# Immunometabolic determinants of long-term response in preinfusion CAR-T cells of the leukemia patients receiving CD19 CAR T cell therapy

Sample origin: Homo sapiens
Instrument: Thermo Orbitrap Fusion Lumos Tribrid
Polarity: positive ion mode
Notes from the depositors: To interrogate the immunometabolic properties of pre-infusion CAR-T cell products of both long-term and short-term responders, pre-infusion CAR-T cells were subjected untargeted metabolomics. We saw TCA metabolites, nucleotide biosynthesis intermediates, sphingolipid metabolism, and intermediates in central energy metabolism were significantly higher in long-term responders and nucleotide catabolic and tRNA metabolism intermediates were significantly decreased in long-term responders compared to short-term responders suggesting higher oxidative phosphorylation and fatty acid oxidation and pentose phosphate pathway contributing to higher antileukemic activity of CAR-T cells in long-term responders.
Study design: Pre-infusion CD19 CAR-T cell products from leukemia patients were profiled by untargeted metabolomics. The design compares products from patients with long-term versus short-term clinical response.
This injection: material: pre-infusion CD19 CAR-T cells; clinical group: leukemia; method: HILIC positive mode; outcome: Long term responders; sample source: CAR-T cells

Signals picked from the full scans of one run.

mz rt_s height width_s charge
584.9838 425 7.2e5 6 -
727.9567 425 4.1e5 3 -
448.9785 425 4.1e5 6 -
366.9755 426 6.2e5 5 -
202.9692 426 3.8e5 9 -
284.9724 426 1.1e6 9 -
353.9761 426 3.0e5 4 -
328.9538 426 2.3e5 5 -
338.0199 427 8.1e5 5 -
271.9729 427 4.8e5 9 -
329.1572 427 2.9e5 17 -
299.0090 427 1.5e5 6 -
174.0137 427 6.7e5 8 -
420.0233 427 5.8e5 5 -
775.0873 427 5.1e5 5 -
502.0256 427 3.0e5 5 -
584.0290 427 2.9e5 4 -
456.9663 427 1.8e5 5 -
256.0168 428 5.4e5 5 -
104.9885 428 3.9e5 3 -
344.9846 428 3.1e5 13 -
386.1241 428 2.3e5 5 -
693.0848 429 9.6e5 7 1
224.1986 429 4.3e5 13 -
348.9860 430 3.7e5 3 -
531.0876 430 3.0e5 4 -
173.0784 430 2.4e5 17 -
426.9875 430 1.8e5 7 -
216.0996 430 1.6e5 5 -
164.9300 430 1.5e5 7 -
249.0260 430 1.4e5 3 -
385.1833 430 1.3e5 17 -
343.1726 430 1.3e5 4 -
184.9799 430 4.6e5 4 -
266.9832 430 4.6e5 3 -
162.9977 430 4.3e5 3 -
427.1038 430 2.9e5 4 -
430.9892 430 2.0e5 3 -
423.0790 430 1.4e5 4 -
436.3399 430 1.1e5 7 -
115.0865 431 8.1e5 14 -
178.2863 431 3.1e5 4 -
374.3030 431 1.7e5 7 -
362.9577 431 1.5e5 5 -
369.1881 431 1.4e5 8 -
286.0693 431 1.1e5 8 -
351.1777 431 1.0e5 9 -
104.9963 431 2.4e5 5 -
445.0603 431 2.0e5 4 -
174.0293 431 1.8e5 10 -
387.1992 431 1.3e5 8 -
353.1570 431 1.1e5 4 -
178.2831 432 5.7e5 2 -
505.0344 432 1.1e5 7 -
269.1360 432 1.0e5 10 -
625.1534 433 9.5e5 8 1
118.0862 433 6.6e5 7 -
217.1047 433 5.5e5 42 -
707.1559 433 4.7e5 7 1
261.1045 433 3.0e5 4 -
789.1587 433 2.2e5 5 -
299.0439 433 2.0e5 17 -
281.0542 433 1.9e5 8 -
258.0647 433 1.6e5 5 -
245.0568 433 1.6e5 6 -
293.1363 433 1.3e5 5 -
399.1989 433 1.2e5 7 -
345.1521 433 1.2e5 7 -
357.1520 433 1.1e5 4 -
295.1517 433 1.1e5 15 -
319.1412 433 1.1e5 5 -
387.0547 433 1.0e5 9 -
443.2248 433 9.8e4 7 -
239.1205 433 4.9e5 4 -
545.1472 433 3.2e5 6 -
183.0742 433 2.2e5 6 -
449.0714 433 1.6e5 8 -
295.1155 433 1.3e5 10 -
363.0575 433 1.1e5 7 -
301.0344 434 8.2e5 3 -
479.1116 434 4.4e5 3 -
457.1300 434 3.6e5 3 -
383.0374 434 3.3e5 3 -
561.1145 434 2.2e5 2 -
465.0403 434 2.1e5 2 -
341.1572 434 2.0e5 17 -
191.0291 434 1.2e5 4 -
173.0356 434 1.0e5 7 -
627.1520 435 1.1e5 5 -
239.0949 435 5.4e5 4 -
261.0753 435 3.1e5 4 -
104.9968 435 1.5e5 8 -
450.0509 436 1.5e5 11 -
124.0523 437 3.1e5 18 -
423.0318 437 2.2e5 11 -
341.0286 437 3.2e5 11 -
302.9396 437 1.6e5 5 -
343.0254 437 1.2e5 17 -
98.0712 437 9.9e4 4 -
80.1309 438 4.7e5 8 -
130.1590 439 9.1e5 18 -
83.0603 439 6.0e5 22 -
161.0296 439 1.4e5 7 -
117.0658 439 7.4e5 4 -
601.1093 439 1.4e5 14 -
544.1531 441 4.8e5 14 -
127.0866 441 3.4e5 22 -
139.0477 441 1.6e5 8 -
213.0904 441 1.5e5 6 -
157.1335 441 1.1e5 12 -
100.0869 441 1.1e5 18 -
115.0865 442 8.0e5 6 -
651.2087 442 2.4e5 4 2
386.1241 442 2.0e5 5 -
202.0888 442 1.3e5 9 -
298.1547 442 1.3e5 4 -
759.7671 442 1.3e5 2 -
781.2485 442 1.1e6 4 1
237.0907 442 6.2e5 5 -
245.1141 442 3.1e5 5 -
178.2829 442 2.9e5 4 -
430.1618 442 2.6e5 5 -
235.0748 442 2.6e5 6 -
662.1995 442 2.2e5 4 1
302.1147 442 1.8e5 4 -
355.1643 442 1.3e5 2 -
221.0955 442 1.1e5 4 -
245.0569 442 1.1e5 4 -
217.0619 442 9.6e4 3 -
152.0369 442 9.3e4 4 -
771.2577 442 9.3e4 2 -
359.1245 443 5.7e5 5 1
129.1022 443 5.1e5 47 -
97.0760 443 4.9e5 16 -
87.0916 443 4.3e5 24 -
259.0725 443 3.3e5 13 -
269.0803 443 2.1e5 6 -
715.3032 443 2.0e5 2 -
257.0562 443 1.6e5 5 -
267.0962 443 1.6e5 5 -
288.0875 443 1.5e5 5 -
629.2268 443 1.5e5 3 -
640.2174 443 1.5e5 5 2
792.2405 443 1.2e5 4 -
370.0263 443 1.1e5 6 -
353.1569 443 9.9e4 2 -
368.0475 445 3.1e5 6 -
423.0321 445 1.3e5 4 -
125.1073 445 3.0e5 15 -
110.0269 446 4.3e5 2 -
403.0289 446 1.5e5 5 -
414.0718 446 1.1e5 6 -
242.9728 447 9.8e4 20 -
137.0708 448 9.8e4 15 -
126.1364 448 7.1e5 3 -
110.0270 448 6.1e5 4 -
153.9909 448 3.5e5 5 -
125.1073 448 3.4e5 4 -
235.9942 448 1.4e5 5 -
271.9730 448 1.3e5 17 -
462.9197 449 1.4e5 12 1
169.9858 449 1.2e5 6 -
83.0603 449 5.8e5 5 -
126.0219 449 1.3e5 5 -
97.0759 450 4.7e5 5 -
80.1309 450 4.2e5 8 -
131.0814 450 3.1e5 10 -
130.1590 451 1.1e6 12 -
267.0092 451 1.8e5 24 -
302.9397 452 4.2e5 24 1
324.9216 452 1.0e5 13 -
131.0815 452 3.5e5 4 -
326.9760 452 2.0e5 24 -
380.9169 452 1.2e5 25 1
404.9532 452 1.2e5 25 1
97.0760 453 4.3e5 3 1
87.0916 454 3.8e5 5 -
184.0945 454 2.5e5 9 -
264.1594 454 1.9e5 86 -
132.0654 454 3.3e5 3 -
131.1178 455 8.8e5 4 -
134.0187 455 3.0e5 3 -
163.1157 455 7.6e5 9 1
132.0655 457 7.1e5 3 -
87.0916 457 4.6e5 3 -
80.1309 457 3.5e5 3 -
134.0188 458 3.3e5 5 -
147.0765 458 2.0e5 9 -
136.0481 458 1.0e5 8 -
124.0523 459 4.3e5 25 -
164.9299 459 3.7e5 25 -
132.0655 459 8.4e5 5 1
97.0759 459 4.5e5 5 -
146.0925 459 4.0e5 6 -
90.0549 459 2.7e5 8 -
176.0295 459 1.8e5 7 -
139.1229 459 1.1e5 72 -
176.0407 460 1.3e5 8 -
122.0964 461 6.9e5 41 -
264.0972 461 5.6e5 11 -
